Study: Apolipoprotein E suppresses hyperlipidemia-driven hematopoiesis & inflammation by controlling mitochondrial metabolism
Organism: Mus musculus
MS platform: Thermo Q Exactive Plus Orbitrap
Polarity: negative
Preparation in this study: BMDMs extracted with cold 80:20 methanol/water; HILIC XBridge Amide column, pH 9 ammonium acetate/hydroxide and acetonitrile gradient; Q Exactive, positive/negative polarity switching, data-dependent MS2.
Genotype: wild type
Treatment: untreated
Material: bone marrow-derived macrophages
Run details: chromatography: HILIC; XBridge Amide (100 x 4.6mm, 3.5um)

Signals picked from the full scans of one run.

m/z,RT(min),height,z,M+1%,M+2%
159.8871,4.29,1.9e5,-,-,-
163.9559,4.29,1.9e5,-,-,-
534.7986,4.29,1.5e5,-,-,-
209.3219,4.29,1.4e5,-,-,-
147.9468,4.29,1.0e5,-,-,-
62.9853,4.32,7.9e5,-,-,-
210.0302,4.32,3.6e5,-,-,-
209.9157,4.32,2.5e5,-,-,-
204.0003,4.32,2.0e5,-,-,-
224.8716,4.32,1.4e5,-,-,-
244.0012,4.32,1.3e5,-,-,-
112.9227,4.32,1.2e5,-,-,-
161.8849,4.32,1.1e5,-,-,-
105.0193,4.32,6.4e4,-,-,-
199.9021,4.35,8.5e5,-,-,-
159.9657,4.35,6.1e5,-,-,-
214.8332,4.35,4.7e5,-,-,-
61.9823,4.35,4.4e5,-,-,-
250.8922,4.35,4.1e5,-,-,-
116.9347,4.35,4.0e5,-,-,-
200.9100,4.35,2.9e5,-,-,-
348.8699,4.35,2.8e5,-,-,-
152.9116,4.35,2.7e5,-,-,-
61.8874,4.35,2.6e5,-,-,-
248.9734,4.35,1.8e5,-,-,-
210.5778,4.35,1.4e5,-,-,-
188.9044,4.35,1.3e5,-,-,-
209.9699,4.35,1.3e5,-,-,-
550.7721,4.35,1.2e5,-,-,-
243.8560,4.35,1.0e5,-,-,-
116.9208,4.35,9.7e4,-,-,-
157.9765,4.35,8.3e4,-,-,-
178.0957,4.35,7.3e4,-,-,-
242.9205,4.38,7.1e5,-,-,-
212.8351,4.38,3.9e5,-,-,-
210.0340,4.38,3.2e5,-,-,-
212.9548,4.38,3.2e5,-,-,-
61.9939,4.38,3.0e5,-,-,-
62.0895,4.38,2.6e5,-,-,-
106.9185,4.38,2.1e5,-,-,-
251.8903,4.38,1.4e5,-,-,-
209.9125,4.38,1.4e5,-,-,-
201.8997,4.38,1.3e5,-,-,-
211.9577,4.38,1.3e5,-,-,-
195.9065,4.38,1.2e5,-,-,-
209.9829,4.38,1.2e5,-,-,-
297.2788,4.38,1.2e5,-,-,-
245.9085,4.38,1.2e5,-,-,-
253.8890,4.38,9.7e4,-,-,-
237.9506,4.38,7.9e4,-,-,-
125.9004,4.41,7.2e5,-,-,-
114.9364,4.41,7.0e5,-,-,-
198.9144,4.41,5.3e5,-,-,-
206.9750,4.41,2.7e5,-,-,-
449.8214,4.41,2.3e5,-,-,-
148.9705,4.41,2.2e5,-,-,-
62.0238,4.41,1.4e5,-,-,-
152.9194,4.41,8.8e4,-,-,-
164.9444,4.41,7.6e4,-,-,-
205.1091,4.41,6.5e4,-,-,-
248.8941,4.43,1.0e6,-,-,-
210.2658,4.43,5.5e5,-,-,-
207.0666,4.43,5.1e5,-,-,-
209.6315,4.43,4.8e5,-,-,-
159.9195,4.43,4.2e5,-,-,-
164.9383,4.43,3.5e5,-,-,-
186.9061,4.43,2.3e5,-,-,-
156.0054,4.43,1.9e5,-,-,-
91.0303,4.43,1.8e5,-,-,-
332.8958,4.43,1.7e5,-,-,-
150.9213,4.43,1.6e5,-,-,-
160.0698,4.43,1.3e5,-,-,-
209.1184,4.43,1.1e5,-,-,-
66.0179,4.43,9.4e4,-,-,-
143.9917,4.46,1.1e6,-,-,-
62.0012,4.46,6.3e5,-,-,-
263.8918,4.46,1.9e5,-,-,-
116.0256,4.46,1.1e5,-,-,-
210.0592,4.49,1.7e5,-,-,-
398.1247,4.49,7.2e4,-,-,-
316.1408,4.49,6.5e4,-,-,-
130.9574,4.49,5.2e4,-,-,-
225.9996,4.52,5.9e5,-,-,-
181.0147,4.52,5.7e5,-,-,-
61.9825,4.52,3.6e5,-,-,-
364.8439,4.52,2.2e5,-,-,-
216.0963,4.52,8.0e4,-,-,-
143.0214,4.55,5.1e4,-,-,-
223.0252,4.57,1.5e5,-,-,-
343.1408,4.57,1.3e5,-,-,-
243.9164,4.57,1.1e5,-,-,-
273.0984,4.57,1.1e5,-,-,-
315.2547,4.57,7.2e4,-,-,-
181.0259,4.57,6.0e4,-,-,-
142.0413,4.57,5.2e4,-,-,-
62.0393,4.60,1.0e6,-,-,-
61.9701,4.60,6.7e5,-,-,-
61.9943,4.60,2.8e5,-,-,-
203.8695,4.60,1.0e5,-,-,-
518.8247,4.60,8.5e4,-,-,-
